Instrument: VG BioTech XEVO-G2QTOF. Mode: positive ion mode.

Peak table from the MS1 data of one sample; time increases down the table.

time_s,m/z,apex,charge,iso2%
336,1294.837,5.9e2,-,-
336,169.086,8.4e2,-,-
336,511.187,7.2e2,-,-
336,1295.497,4.7e2,-,-
337,1295.476,4.8e2,-,-
337,465.189,7.5e2,-,-
337,643.265,7.3e2,-,-
337,511.195,8.1e2,-,-
337,677.236,5.1e2,-,-
337,661.397,5.0e2,-,-
337,656.213,9.2e2,-,-
337,158.958,5.9e2,-,-
337,181.122,6.2e2,-,-
337,602.276,5.0e2,-,-
338,579.188,5.4e2,1,-
338,620.287,1.3e3,1,13
338,602.287,4.7e2,-,-
338,529.208,4.8e2,-,-
338,511.204,7.4e2,-,-
338,677.222,5.3e2,-,-
339,620.292,1.3e3,1,-
339,1290.182,5.2e2,-,-
339,1289.828,8.2e2,-,-
339,1290.153,4.9e2,-,-
339,589.264,1.2e3,-,-
339,656.212,5.8e2,-,-
339,648.287,5.3e2,-,-
339,639.184,4.7e2,-,-
339,1289.163,4.6e2,-,-
340,589.273,1.1e3,-,-
340,1290.501,6.6e2,-,-
340,1289.504,7.4e2,3,-
340,646.259,5.9e2,-,-
340,643.264,4.9e2,-,-
340,307.262,4.7e2,1,-
340,158.961,7.6e2,-,-
340,1290.834,5.0e2,-,-
340,625.255,1.0e3,-,-
340,1289.856,5.6e2,-,-
341,499.195,5.3e2,-,-
341,620.275,4.7e2,-,-
341,333.086,4.8e2,-,-
342,620.291,1.0e3,-,-
342,704.259,1.1e3,-,-
342,565.149,7.7e2,-,-
342,481.187,6.4e2,-,-
342,544.217,1.1e3,-,-
342,625.250,8.2e2,-,-
342,512.195,6.1e2,-,-
342,625.166,5.1e2,-,-
342,525.271,9.9e2,-,-
342,300.653,7.5e2,-,-
342,705.258,5.2e2,-,-
343,463.168,9.6e2,-,-
343,455.278,6.5e2,-,-
343,493.185,4.6e2,1,-
343,674.237,4.8e2,-,-
343,279.648,8.6e2,2,-
343,111.020,8.6e2,-,-
343,383.329,5.9e2,1,-
345,677.248,6.0e2,-,-
345,909.448,5.1e2,-,-
345,661.395,8.8e2,1,-
345,621.178,4.7e2,-,-
346,676.244,1.5e3,-,-
346,643.378,7.5e2,1,29
346,395.330,1.0e3,1,-
346,504.213,5.4e2,-,-
346,111.020,5.9e2,-,-
346,606.234,4.9e2,-,-
346,377.322,5.7e2,-,-
346,231.050,5.2e2,-,-
346,606.246,4.8e2,-,-
346,547.202,1.1e3,1,-
346,431.217,5.4e2,-,-
346,621.186,5.6e2,-,-
346,503.211,1.3e3,-,-
346,579.189,7.4e2,-,-
347,639.177,6.4e2,-,-
347,642.261,5.1e2,-,-
347,163.038,4.7e2,-,-
347,449.237,7.2e2,-,-
347,510.185,6.4e2,-,-
347,499.235,5.9e2,-,-
347,449.231,8.8e2,-,-
347,523.212,5.6e2,-,-
347,600.208,5.8e2,-,-
347,640.193,5.1e2,-,-
347,643.390,4.6e2,-,-
348,621.183,8.6e2,1,-
348,1039.418,9.9e2,-,-
348,517.241,4.6e2,-,-
348,612.169,1.5e3,-,-
348,531.211,9.7e2,1,-
348,691.219,7.4e2,-,-
348,493.190,6.1e2,-,-
348,609.100,4.6e2,-,-
348,513.206,9.1e2,1,-
349,541.220,5.8e2,-,-
349,459.164,1.2e3,1,-
349,676.233,5.8e2,-,-
349,1023.389,5.2e2,-,-
349,307.262,5.0e2,-,-
349,563.194,7.3e2,-,-
349,513.194,5.9e2,-,-
349,690.214,7.9e2,-,-
349,1141.372,6.8e2,-,-
349,612.163,1.5e3,-,-
349,1021.414,7.4e2,-,-
349,652.195,4.6e2,-,-
350,651.196,1.5e3,-,-
350,1122.367,5.5e2,-,-
350,493.178,4.6e2,-,-
350,1040.397,1.3e3,-,-
350,1022.389,1.4e3,-,-
350,651.189,9.0e2,-,-
350,675.231,7.9e2,-,-
350,1141.358,6.1e2,1,-
350,1219.331,7.4e2,-,-
350,612.187,5.2e2,-,-
350,613.163,4.9e2,-,-
350,612.267,4.6e2,-,-
350,513.201,1.0e3,-,-
350,249.183,8.1e2,-,-
350,630.275,8.9e2,-,-
350,513.210,5.9e2,-,-
351,531.221,7.4e2,-,-
351,1121.332,8.9e2,-,-
351,498.242,6.0e2,-,-
351,618.266,5.0e2,-,-
351,493.187,8.5e2,-,-
351,1122.353,5.1e2,-,-
351,570.235,4.7e2,-,-
351,612.165,1.5e3,1,-
351,1121.368,9.9e2,-,-
352,465.191,4.5e2,-,-
352,1140.394,6.8e2,-,-
352,1022.380,6.8e2,-,-
352,916.467,6.2e2,-,-
352,897.450,4.8e2,1,-
352,652.192,4.7e2,-,-
352,915.464,1.3e3,-,-
352,612.261,7.0e2,-,-
352,513.202,1.0e3,-,-
352,612.153,7.1e2,-,-
352,365.321,1.6e3,-,-
352,612.171,1.5e3,-,-
352,459.167,8.9e2,-,-
352,609.109,5.8e2,-,-
352,1217.361,5.5e2,-,-
353,383.331,1.2e3,-,-
353,527.193,6.1e2,-,-
353,649.397,5.7e2,-,-
353,747.140,5.7e2,-,-
353,1121.352,9.4e2,1,-
353,1219.318,6.6e2,-,-
353,618.276,4.8e2,-,-
353,498.247,4.8e2,-,-
353,493.190,7.8e2,-,-
353,1140.373,1.3e3,-,-
353,1218.311,7.4e2,-,-
353,631.397,6.9e2,-,-
353,631.376,8.5e2,-,-
353,915.450,5.5e2,-,-
353,909.450,4.5e2,-,-
354,539.208,1.3e3,-,-
354,397.353,4.5e2,-,-
354,1120.375,1.5e3,-,-
354,643.386,1.2e3,1,-
354,530.199,5.2e2,-,-
354,1119.338,1.4e3,-,-
354,660.243,6.1e2,1,-
354,459.168,5.4e2,1,-
354,633.294,7.5e2,-,-
355,692.212,5.7e2,-,-
355,1298.380,8.1e2,-,-
355,564.211,6.6e2,1,-
355,660.251,5.6e2,-,-
355,512.208,9.9e2,-,-
355,1021.371,5.6e2,1,-
355,674.222,5.0e2,-,-
355,527.192,1.4e3,1,-
355,509.177,8.5e2,-,-
355,525.268,5.8e2,-,-
355,539.199,5.2e2,-,-
355,692.223,1.5e3,-,-
356,564.199,1.3e3,1,-
356,485.211,7.2e2,-,-
356,543.283,4.8e2,-,-
356,277.218,4.6e2,-,-
356,509.184,6.9e2,-,-
356,643.384,1.0e3,1,17
356,509.174,7.6e2,-,-
357,530.217,5.0e2,-,-
357,691.216,1.2e3,-,-
357,565.206,4.9e2,-,-
357,632.275,5.1e2,-,-
358,163.039,5.0e2,-,-
358,111.020,7.5e2,-,-
359,510.193,6.5e2,-,-
360,691.232,5.3e2,-,-
360,544.224,9.4e2,-,-
360,564.211,5.7e2,-,-
360,610.159,4.8e2,-,-
360,690.204,5.5e2,-,-
361,158.961,7.4e2,-,-
361,545.224,6.4e2,1,-
361,572.248,8.5e2,-,-
361,564.201,6.1e2,-,-
361,511.182,7.7e2,1,-
361,545.218,6.9e2,1,-
361,492.174,1.1e3,-,-
361,610.183,6.0e2,-,-
361,523.212,5.8e2,-,-
361,663.407,5.0e2,-,-
362,565.158,9.4e2,1,-
362,572.259,8.8e2,-,-
362,690.214,5.3e2,-,-
362,565.149,9.9e2,-,-
362,511.175,6.3e2,-,-
362,523.213,6.1e2,-,-
362,545.211,5.5e2,-,-
362,929.467,1.0e3,-,-
362,523.225,5.3e2,1,-
362,379.335,1.4e3,-,-
362,911.465,5.0e2,-,-
362,397.347,7.5e2,-,-
363,545.222,6.4e2,-,-
363,511.183,8.8e2,-,-
363,646.404,7.3e2,-,-
363,930.476,4.5e2,-,-
363,158.960,7.4e2,-,-
364,625.195,6.3e2,-,-
364,527.195,8.7e2,-,-
364,527.188,9.2e2,-,-
365,441.300,6.4e2,-,-
365,629.265,8.7e2,-,-
365,625.178,5.6e2,-,-
365,497.230,9.1e2,-,-
365,525.231,5.1e2,-,-
366,521.206,4.8e2,-,-
366,510.192,6.1e2,-,-
366,527.192,6.0e2,1,-
366,497.236,1.2e3,-,-
366,640.227,4.8e2,-,-
367,522.197,4.5e2,-,-
367,634.308,7.8e2,-,-
367,540.212,7.7e2,1,-
368,521.201,9.5e2,1,25
368,497.236,8.3e2,-,-
368,538.211,5.6e2,-,-
368,521.193,8.8e2,-,-
368,557.219,7.5e2,-,-
368,574.250,5.5e2,-,-
368,540.220,5.0e2,-,-
369,497.244,4.8e2,-,-
369,609.163,6.0e2,1,-
369,509.177,7.3e2,1,-
369,634.312,8.2e2,-,-
369,625.257,5.4e2,-,-
370,453.263,6.1e2,-,-
370,634.305,1.0e3,-,-
370,459.313,4.8e2,-,-
371,616.293,6.6e2,-,-
371,635.302,5.0e2,-,-
371,441.303,4.9e2,-,-
371,244.191,5.2e2,-,-
372,467.243,7.2e2,-,-
372,423.289,4.6e2,-,-
372,509.181,5.3e2,-,-
372,441.296,5.0e2,-,-
372,650.304,7.7e2,-,-
372,635.311,4.7e2,-,-
372,493.184,7.7e2,-,-
373,467.246,5.2e2,-,-
373,541.205,9.9e2,1,-
373,512.199,8.4e2,-,-
373,690.225,5.3e2,-,-
373,639.171,9.6e2,1,-
373,541.211,1.0e3,-,-
373,493.195,6.1e2,-,-
374,639.177,9.1e2,-,-
374,688.269,6.3e2,-,-
374,691.250,1.0e3,1,-
376,1348.452,6.1e2,-,-
376,677.232,1.1e3,-,-
376,386.092,4.5e2,-,-
377,712.185,5.3e2,-,-
378,423.281,5.1e2,1,-
378,709.382,4.9e2,-,-
379,616.291,4.8e2,1,-
379,423.288,6.1e2,-,-
379,572.249,9.3e2,-,-
380,565.149,1.2e3,-,-
380,295.225,4.8e2,-,-
380,659.415,4.5e2,-,-
381,674.222,5.6e2,-,-
381,393.346,4.8e2,-,-
382,544.212,1.2e3,-,-
383,529.204,9.2e2,-,-
383,652.262,6.2e2,-,-
384,652.255,5.8e2,-,-
384,511.198,1.2e3,1,-
384,529.210,1.1e3,-,-
384,689.308,5.0e2,-,-
385,672.274,1.2e3,-,-
385,529.203,8.8e2,1,-
385,690.314,4.7e2,1,-
385,689.323,6.5e2,-,-
385,565.211,1.1e3,-,-
385,673.287,9.0e2,-,-
386,297.629,4.6e2,-,-
386,676.222,6.5e2,-,-
386,634.308,5.5e2,-,-
386,711.240,6.2e2,-,-
386,595.251,1.5e3,-,-
386,689.314,1.3e3,-,-
386,307.170,8.2e2,1,-
386,710.260,4.6e2,-,-
386,625.254,1.1e3,-,-
386,655.278,8.8e2,1,-
386,276.626,6.4e2,-,-
386,125.059,4.7e2,-,-
386,710.235,1.2e3,-,-
387,676.233,1.0e3,-,-
387,676.242,6.7e2,-,-
387,626.267,4.7e2,1,-
387,297.632,4.5e2,-,-
387,307.175,4.9e2,-,-
388,625.268,9.4e2,-,-
388,535.223,6.7e2,-,-
388,589.206,5.6e2,-,-
388,553.244,1.2e3,1,-
389,691.366,5.1e2,1,-
389,535.237,1.4e3,-,-
389,709.381,9.4e2,1,-
389,589.217,5.7e2,-,-
389,407.295,4.9e2,-,-
389,153.129,4.8e2,-,-
389,553.250,1.1e3,-,-
389,443.310,4.6e2,1,-
389,529.190,8.7e2,-,-
390,709.395,5.7e2,1,-
391,709.383,5.0e2,-,-
391,525.267,5.3e2,-,-
392,525.279,5.9e2,-,-
392,277.218,8.4e2,-,-
392,525.273,7.8e2,-,-
395,509.182,5.2e2,-,-
396,556.251,7.5e2,-,-
396,324.101,6.2e2,-,-
396,568.222,5.0e2,-,-
396,325.088,1.4e3,-,-
396,544.222,9.7e2,-,-
396,316.106,9.1e2,-,-
397,1021.382,1.6e3,1,-
397,556.259,1.0e3,-,-
397,334.085,7.0e2,-,-
397,326.090,4.6e2,-,-
397,530.192,8.3e2,-,-
397,450.190,5.6e2,-,-
397,550.152,5.3e2,-,-
397,1053.376,9.1e2,1,-
397,475.177,1.0e3,-,-
397,1039.392,6.3e2,1,17
397,491.164,5.9e2,-,-
397,326.085,4.6e2,-,-
397,496.199,4.6e2,-,-
397,491.171,5.6e2,1,-
397,324.100,4.6e2,2,-
398,333.086,1.5e3,2,-
398,544.217,9.6e2,-,-
398,530.202,7.2e2,-,-
398,550.158,6.5e2,-,-
398,565.135,4.8e2,-,-
398,513.202,5.3e2,-,-
398,1019.374,4.6e2,-,-
398,544.210,7.7e2,-,-
398,1019.357,4.5e2,-,-
398,1037.398,1.3e3,-,-
398,565.153,1.1e3,-,-
398,1021.417,6.0e2,1,-
399,1037.359,7.3e2,-,-
399,324.093,6.7e2,-,-
399,530.185,5.4e2,-,-
399,510.177,1.0e3,-,-
399,535.242,5.3e2,-,-
400,549.147,9.0e2,-,-
400,529.211,1.1e3,-,-
400,316.107,4.9e2,1,-
400,502.279,5.9e2,1,-
400,468.248,9.6e2,-,-
401,535.245,5.5e2,-,-
401,511.206,4.9e2,-,-
401,110.020,4.6e2,-,-
402,494.181,5.7e2,-,-
403,651.318,5.1e2,-,-
403,541.218,5.1e2,1,-
404,493.190,9.8e2,-,-
404,527.205,7.0e2,-,-
